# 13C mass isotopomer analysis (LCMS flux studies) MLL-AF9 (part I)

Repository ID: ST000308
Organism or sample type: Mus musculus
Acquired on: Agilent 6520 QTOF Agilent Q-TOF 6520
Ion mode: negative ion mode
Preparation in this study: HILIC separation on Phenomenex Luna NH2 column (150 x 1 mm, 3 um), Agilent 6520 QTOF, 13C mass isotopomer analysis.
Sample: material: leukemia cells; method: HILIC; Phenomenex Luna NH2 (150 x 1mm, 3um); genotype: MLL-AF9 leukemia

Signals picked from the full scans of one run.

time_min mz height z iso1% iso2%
14.46 491.727 8.6e3 2 50 -
14.48 824.379 1.4e5 1 43 12
14.48 984.463 1.7e4 1 49 15
14.49 854.389 2.0e4 1 48 14
14.51 651.108 1.2e4 1 28 20
14.51 379.999 1.1e4 1 16 45
14.51 254.077 1.0e4 - - -
14.51 796.227 7.0e3 1 43 28
14.51 640.138 7.0e3 1 25 14
14.51 177.032 6.5e3 - - -
14.51 344.030 6.5e3 - - -
14.53 306.076 1.7e6 1 13 7
14.53 272.088 7.4e4 1 14 -
14.53 143.045 2.1e4 1 8 -
14.53 635.142 1.3e4 1 29 22
14.53 228.098 1.1e4 1 13 -
14.53 288.065 1.0e4 1 19 12
14.53 260.088 7.7e3 - - -
14.53 160.006 6.9e3 - - -
14.54 328.057 3.3e4 1 14 10
14.54 128.035 1.4e4 1 11 -
14.54 423.286 6.1e3 1 28 -
14.58 140.011 1.4e4 - - -
14.63 274.088 8.5e3 - - -
14.64 615.263 9.6e3 - - -
14.66 458.224 7.9e3 - - -
14.71 353.048 3.8e4 - - -
14.71 454.110 3.1e4 1 25 14
14.71 259.129 1.0e4 - - -
14.73 354.052 2.2e4 1 22 29
14.76 318.076 3.4e4 - - -
14.76 245.113 2.1e4 - - -
14.76 319.084 6.4e3 - - -
14.78 229.133 1.1e4 - - -
14.81 293.113 1.0e4 1 19 -
14.83 231.098 1.1e4 1 16 -
14.86 217.084 7.8e3 - - -
14.88 203.069 7.5e3 - - -
14.93 243.060 2.8e4 - - -
14.94 231.061 2.1e4 1 14 -
14.94 233.075 1.0e4 - - -
14.96 188.055 4.2e4 - - -
14.96 218.065 1.6e4 1 20 -
14.96 261.071 1.3e4 1 14 -
14.98 187.095 1.2e4 - - -
14.99 114.019 7.7e3 - - -
15.01 174.040 2.8e5 1 8 3
15.01 130.050 6.3e4 - - -
15.01 452.165 2.5e4 1 24 -
15.01 161.045 1.7e4 1 7 8
15.01 88.040 7.9e3 - - -
15.03 422.155 1.4e4 1 23 -
15.06 147.029 1.7e5 1 6 3
15.06 129.019 5.9e4 - - -
15.06 251.003 9.4e3 - - -
15.06 145.051 8.6e3 - - -
15.11 289.036 1.0e4 - - -
15.14 117.016 2.6e4 - - -
15.16 996.012 6.5e3 1 16 -
15.19 275.021 8.1e4 1 18 17
15.19 308.991 2.5e4 1 19 22
15.21 133.013 4.4e5 1 7 9
15.21 115.003 1.4e5 1 7 -
15.21 613.139 2.7e4 1 27 24
15.21 71.014 2.5e4 1 9 -
15.21 274.024 1.9e4 - - -
15.23 241.143 7.4e3 1 17 -
15.28 572.079 8.1e3 1 30 13
15.29 236.987 3.2e4 1 14 12
15.33 132.030 9.7e3 - - -
15.34 129.018 1.6e4 - - -
15.34 378.096 1.1e4 1 19 13
15.39 628.055 1.4e4 1 29 -
15.39 614.105 7.8e3 1 28 16
15.39 302.532 6.4e3 1 33 20
15.39 563.067 6.1e3 1 28 -
15.41 606.074 5.6e5 1 24 32
15.41 610.087 8.9e4 1 35 28
15.41 784.150 9.0e3 1 37 10
15.44 122.906 9.5e3 - - -
15.46 171.064 1.0e4 - - -
15.48 535.037 1.1e4 1 19 22
15.49 567.054 2.1e5 1 31 -
15.49 565.047 8.0e4 1 34 -
15.49 569.060 7.4e4 1 40 -
15.49 571.066 2.3e4 1 27 22
15.49 326.980 7.6e3 - - -
15.49 173.010 6.3e3 - - -
15.51 171.005 1.4e4 1 9 -
15.51 230.014 6.7e3 - - -
15.53 174.938 1.6e4 - - -
15.56 300.047 6.7e3 1 15 -
15.56 382.099 6.7e3 1 30 19
15.58 229.010 3.2e4 - - -
15.58 289.032 1.7e4 - - -
15.58 425.079 1.0e4 1 20 14
15.59 288.949 2.0e4 1 16 11
15.59 291.038 7.4e3 - - -
15.59 290.035 6.6e3 - - -
15.64 261.028 4.5e4 1 10 13
15.64 259.021 3.1e4 1 19 -
15.69 322.043 5.8e4 - - -
15.71 373.099 2.9e4 1 16 -
15.78 323.028 1.9e5 1 22 14
15.78 327.040 1.8e4 - - -
15.79 326.037 1.6e4 - - -
15.79 401.005 1.4e4 1 27 22
15.79 647.063 7.8e3 1 51 33
15.81 670.090 1.9e4 1 40 28
15.83 346.055 3.9e5 1 19 9
15.83 693.118 2.2e4 1 38 28
15.83 350.068 2.0e4 1 16 -
15.83 404.013 1.3e4 1 28 66
15.84 349.064 1.8e4 - - -
15.84 424.031 1.6e4 1 22 15
15.84 112.936 6.5e3 - - -
15.91 236.022 8.8e3 1 9 8
15.99 441.131 1.2e4 - - -
16.03 250.038 1.8e4 1 15 6
16.03 247.040 8.6e3 1 17 -
16.04 330.917 7.6e3 1 31 -
16.06 810.734 1.3e4 3 121 -
16.08 258.920 2.3e4 - - -
16.09 606.075 6.7e3 1 37 -
16.16 612.145 3.2e4 - - -
16.16 649.096 6.1e3 1 29 22
16.18 611.143 1.3e5 1 27 17
16.18 305.067 1.9e4 2 27 -
16.18 633.125 7.5e3 1 36 20
16.31 174.945 4.3e4 - - -
16.31 234.912 2.7e4 - - -
16.31 296.869 1.5e4 - - -
16.31 312.891 1.1e4 - - -
16.33 236.903 2.3e4 1 7 5
16.33 314.882 2.2e4 - - -
16.33 194.944 1.1e4 - - -
16.33 374.845 1.1e4 - - -
16.33 334.878 7.4e3 - - -
16.34 254.912 1.7e4 - - -
16.34 252.922 1.2e4 - - -
16.34 558.062 8.9e3 - - -
16.34 394.845 6.3e3 - - -
16.36 176.936 1.2e4 - - -
16.36 216.926 8.8e3 - - -
16.41 134.893 2.4e4 1 13 37
16.48 991.687 2.2e4 1 9 -
16.48 991.486 1.9e4 1 21 -
16.48 991.887 1.8e4 1 7 -
16.48 991.286 1.4e4 1 44 -
16.48 992.086 1.0e4 1 7 -
16.48 826.071 9.4e3 3 80 -
16.49 825.904 6.7e3 3 141 -
16.53 232.918 7.1e3 1 14 -
16.61 247.054 3.3e4 1 12 -
16.61 261.070 2.3e4 1 12 -
16.63 229.046 1.8e4 - - -
16.64 317.099 7.5e3 - - -
16.69 303.082 1.3e4 - - -
16.69 771.283 8.5e3 1 47 15
16.71 362.049 6.8e4 1 21 12
16.73 232.922 7.3e3 - - -
16.74 289.066 2.1e4 1 13 -
16.74 271.055 1.4e4 - - -
16.93 347.040 6.8e4 1 22 11
16.93 294.993 5.9e4 1 21 26
16.93 112.012 6.4e3 - - -
16.94 191.019 3.0e5 1 10 19
16.94 111.009 2.6e4 - - -
16.94 129.019 1.1e4 1 18 -
16.94 173.007 6.6e3 - - -
16.96 293.997 1.5e4 - - -
16.99 205.037 6.2e3 - - -
17.03 248.023 1.1e4 - - -
17.03 126.055 7.4e3 - - -
17.04 204.033 1.6e4 - - -
17.04 248.026 1.2e4 - - -
17.13 175.028 1.2e4 - - -
17.13 157.013 6.7e3 1 9 -
17.24 441.131 7.5e3 - - -
17.26 579.027 1.0e4 1 22 -
17.29 742.068 8.5e3 1 30 11
17.46 196.975 6.4e3 - - -
17.53 247.040 8.5e3 1 17 -
17.68 402.010 2.2e4 1 15 6
17.89 402.994 5.5e4 1 20 15
17.89 440.950 1.0e4 1 23 25
17.96 426.021 2.3e5 1 18 10
17.96 499.953 1.8e4 1 22 52
17.96 537.910 1.1e4 1 23 62
17.98 463.977 3.2e4 1 21 17
17.98 430.034 1.2e4 1 18 -
17.98 503.993 6.3e3 1 33 18
18.61 462.065 1.6e4 1 30 20
18.63 481.975 8.6e3 - - -
18.63 500.021 6.2e3 1 28 28
18.66 340.993 6.9e3 1 15 16
18.68 338.988 9.6e3 1 21 -
18.76 442.015 9.0e3 1 24 14
18.76 509.999 6.5e3 1 18 -
18.78 505.987 1.1e5 1 20 12
18.78 543.942 4.0e4 1 21 19
18.78 217.002 1.3e4 1 8 -
18.78 617.871 9.4e3 1 24 66
18.78 581.901 9.4e3 - - -
18.78 579.911 7.4e3 1 23 -
18.79 426.020 1.6e4 1 21 10
18.79 144.868 7.1e3 - - -
18.83 146.865 6.3e3 - - -
18.88 482.959 2.1e4 1 27 18
18.89 520.915 8.8e3 1 23 22
19.59 257.924 7.4e3 - - -
19.68 247.040 7.0e3 - - -
21.06 332.915 6.4e3 - - -
21.63 276.930 6.5e3 - - -
21.94 257.923 1.3e4 - - -
21.99 330.917 1.4e4 - - -
22.68 259.919 9.7e3 - - -
22.76 276.930 7.3e3 - - -
22.98 260.917 6.9e3 - - -
22.98 332.914 6.8e3 - - -
23.01 258.919 5.1e4 - - -
23.33 312.906 1.2e4 - - -
23.84 996.014 1.7e4 1 24 -
23.84 980.016 1.4e4 1 24 5
23.84 805.985 8.1e3 - - -
23.96 996.013 7.1e3 - - -
26.09 336.896 1.1e4 - - -
26.12 996.012 7.9e3 1 20 -
26.29 232.923 1.6e4 1 18 -
26.31 208.933 1.0e4 - - -
26.32 172.956 3.1e4 - - -
26.39 154.945 1.9e4 - - -
26.71 235.180 2.2e4 - - -
26.71 271.154 1.3e4 - - -
26.74 1004.339 6.4e3 1 53 30
26.76 501.663 6.8e3 2 53 -
26.77 514.671 9.8e3 2 47 -
26.77 1030.355 9.2e3 1 47 -
26.81 289.057 9.9e3 1 22 -
26.82 271.100 5.3e4 1 16 6
26.82 211.079 2.8e4 1 19 6
26.82 59.014 2.8e4 1 3 -
26.82 325.033 1.9e4 1 24 44
26.82 93.034 1.4e4 1 7 -
26.84 563.116 8.4e3 1 49 49
26.84 447.017 8.3e3 1 39 52
26.91 399.051 3.2e4 1 30 50
26.94 311.167 2.3e4 1 18 -
26.96 247.040 6.7e3 - - -
26.99 255.232 2.8e4 1 17 -
27.01 325.184 1.4e4 1 22 10
27.04 285.097 1.5e5 1 21 10
27.04 345.116 3.6e4 1 24 -
27.04 321.074 2.8e4 1 25 45
27.04 459.018 1.6e4 1 34 -
27.06 461.023 1.0e4 1 38 29
27.09 473.070 1.3e4 1 38 57
27.09 339.199 8.2e3 1 19 -
27.19 519.109 3.1e5 1 36 49
27.19 283.263 7.6e3 1 17 -
27.22 383.066 2.6e4 1 27 78
27.29 533.037 1.5e4 1 40 60
27.31 547.095 7.1e3 1 50 49
27.32 359.116 4.4e4 1 34 14
27.32 395.092 2.1e4 1 30 45
27.32 223.027 6.7e3 1 21 19
27.32 965.514 6.7e3 - - -
27.36 996.012 7.5e3 1 27 -
27.39 579.075 7.6e4 1 43 55
27.39 543.099 2.2e4 1 53 40
27.42 441.131 2.0e6 1 32 42
27.42 405.155 5.7e5 1 31 11
27.42 465.174 2.6e5 1 33 13
27.42 445.129 8.1e4 1 21 4
27.42 593.127 5.2e4 1 44 55
27.42 599.230 2.4e4 1 46 23
27.42 597.114 6.5e3 1 33 -
27.44 539.140 1.1e4 1 49 29
27.56 258.920 9.7e3 - - -
27.57 455.059 1.5e4 1 35 56
27.57 479.103 6.4e3 1 38 -
27.61 653.093 5.0e4 1 50 65
27.66 760.511 6.5e4 1 45 14
27.67 647.464 2.6e4 - - -
27.67 673.479 1.9e4 1 40 -
27.67 469.110 1.4e4 1 42 58
27.67 433.135 7.7e3 1 36 20
27.71 996.008 1.1e4 1 23 -
27.72 810.527 6.3e4 1 49 -
27.72 667.144 1.8e4 1 56 67
27.74 648.467 1.1e4 1 29 -
27.74 671.464 9.3e3 - - -
27.81 515.149 1.7e5 1 38 48
27.81 479.172 3.2e4 1 42 21
27.84 887.563 1.2e4 - - -
27.87 713.184 1.3e5 1 52 60
27.87 659.196 2.2e4 1 54 29
27.87 465.128 1.8e4 1 39 20
27.87 888.586 6.9e3 - - -
27.96 727.113 1.0e4 1 61 67
27.97 725.446 6.4e3 - - -
27.97 311.167 6.2e3 - - -
27.99 789.536 9.6e3 - - -
28.06 786.528 3.5e5 1 45 12
28.06 773.152 8.7e4 - - -
28.07 833.118 6.5e3 1 66 78
28.09 577.124 2.6e4 1 38 48
28.12 774.153 5.0e4 - - -
28.12 575.116 3.7e4 1 44 -
28.14 775.150 6.0e4 1 47 23
28.21 789.202 1.1e4 1 46 28
28.22 787.203 1.6e4 - - -
28.26 589.168 3.8e4 1 48 56
28.26 824.544 7.1e3 - - -
28.27 788.204 9.6e3 - - -
28.27 553.192 7.4e3 1 51 31
28.41 599.230 6.9e4 1 48 21
28.41 746.528 1.2e4 1 49 -
28.42 635.208 5.7e5 1 47 53
28.42 391.287 9.5e3 - - -
28.42 801.547 6.2e3 - - -
28.51 847.170 1.4e4 - - -
28.52 800.543 1.1e4 - - -
28.56 849.170 1.0e4 - - -
28.57 368.246 1.3e4 - - -
28.57 848.172 9.1e3 - - -
28.64 367.243 5.1e4 - - -
28.64 812.544 2.6e4 1 47 19
28.64 369.240 1.8e4 - - -
28.72 579.076 6.9e3 - - -
28.76 665.186 6.5e3 1 43 -
28.81 695.175 1.5e5 1 51 60
28.81 663.188 1.1e4 1 51 -
28.86 445.234 6.4e3 - - -
28.91 907.262 1.8e4 1 74 77
28.92 443.239 1.4e4 - - -
28.96 709.227 2.0e4 1 57 62
28.97 772.547 1.5e4 - - -
29.01 393.277 1.4e4 1 24 33
29.02 714.507 1.8e4 - - -
29.02 914.584 9.4e3 - - -
29.02 853.275 8.8e3 1 68 41
29.04 773.550 7.2e3 - - -
29.07 913.581 1.7e4 - - -
29.07 715.510 8.3e3 1 31 -
29.09 675.492 6.3e3 - - -
29.17 968.231 1.3e4 - - -
29.19 740.522 9.7e3 1 48 -
29.24 967.229 1.6e4 - - -
29.24 969.229 1.4e4 1 59 -
29.26 837.550 1.9e4 - - -
29.37 838.556 1.8e4 1 61 -
29.42 582.520 1.0e4 - - -
29.54 863.566 2.2e5 1 50 17
29.64 584.526 6.3e3 - - -
29.67 365.263 6.4e3 1 29 -
29.69 389.308 1.7e4 1 30 -
29.71 578.506 1.7e4 - - -
29.84 793.307 7.7e3 1 68 41
29.86 829.285 4.9e4 1 65 69
30.04 889.581 4.0e4 1 52 -
30.06 788.545 1.1e5 - - -
30.09 574.496 9.0e4 1 40 48
30.09 580.513 1.4e4 - - -
30.12 789.548 5.1e4 1 29 -
30.16 581.517 7.8e3 - - -
30.21 579.510 8.5e3 - - -
30.32 768.533 8.0e3 - - -
30.44 889.252 7.4e3 1 72 -
30.67 722.512 8.6e4 - - -
30.69 794.547 3.5e4 1 48 48
30.81 818.591 1.2e4 1 54 -
30.82 723.514 4.1e4 - - -
31.02 748.528 2.8e4 1 50 -
31.06 744.554 1.0e4 - - -
31.21 996.013 1.4e4 1 26 -
31.37 516.281 6.3e3 - - -
31.42 515.280 1.4e4 - - -
31.42 517.277 7.6e3 - - -
31.52 698.512 9.8e4 1 46 -
31.74 724.526 3.5e4 1 46 -
31.76 1024.363 6.5e3 - - -
31.81 700.521 1.5e4 - - -
31.81 1023.361 8.0e3 - - -
31.82 996.012 1.8e4 1 26 -
31.82 805.986 7.1e3 - - -
31.84 750.541 8.4e3 - - -
31.84 1025.361 6.9e3 1 60 33
31.92 774.556 9.5e3 1 53 -
31.99 701.520 6.5e3 - - -
32.12 726.538 6.3e3 - - -
32.27 821.571 1.6e4 - - -
32.44 822.566 1.5e4 1 45 -
32.52 820.565 3.2e4 - - -
32.62 996.011 1.2e4 1 25 -
32.74 790.539 1.9e4 1 50 -
33.97 890.639 9.1e3 1 62 -
34.27 996.011 1.3e4 1 22 -
